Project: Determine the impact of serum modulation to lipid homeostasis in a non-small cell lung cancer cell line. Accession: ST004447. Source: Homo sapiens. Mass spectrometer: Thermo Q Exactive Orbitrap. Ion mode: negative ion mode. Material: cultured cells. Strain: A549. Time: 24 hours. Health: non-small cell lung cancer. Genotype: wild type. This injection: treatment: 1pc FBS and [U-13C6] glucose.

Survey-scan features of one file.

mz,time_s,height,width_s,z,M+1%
459.327,1079,6.7e4,4,-,-
778.597,1080,1.4e5,8,-,-
808.517,1080,1.1e5,9,-,-
813.546,1080,9.1e4,5,-,-
769.567,1080,8.2e4,6,-,-
909.633,1080,1.6e5,7,1,41
884.621,1080,9.9e4,12,-,-
1057.209,1080,8.3e4,29,-,-
655.119,1080,6.0e4,6,-,-
882.614,1081,1.4e5,18,-,-
907.626,1081,1.3e5,10,-,-
896.571,1081,1.2e5,21,1,50
781.541,1081,1.2e5,8,-,-
821.565,1081,1.0e5,15,-,-
733.554,1081,8.4e4,8,-,-
1193.278,1081,7.4e4,8,-,-
905.620,1081,7.2e4,4,-,-
754.575,1081,6.7e4,5,-,-
922.198,1081,6.1e4,3,-,-
871.648,1081,5.4e4,5,-,-
704.303,1082,2.6e5,5,1,31
798.593,1082,2.2e5,11,-,-
215.033,1082,1.7e5,9,-,-
305.079,1082,1.4e5,11,-,-
783.549,1082,1.4e5,8,-,-
744.572,1082,1.4e5,9,-,-
811.177,1082,9.5e4,39,-,-
794.542,1082,8.9e4,6,-,-
809.516,1082,8.7e4,6,-,-
865.630,1082,7.9e4,8,-,-
844.637,1082,2.1e5,22,-,-
829.557,1082,2.0e5,6,-,-
797.589,1082,1.9e5,10,-,-
861.565,1082,1.8e5,11,1,43
827.550,1082,1.6e5,6,-,-
831.565,1082,1.5e5,6,-,-
265.148,1082,1.4e5,6,-,-
697.505,1082,1.2e5,6,-,-
867.635,1082,1.1e5,12,-,-
699.512,1082,1.1e5,6,-,-
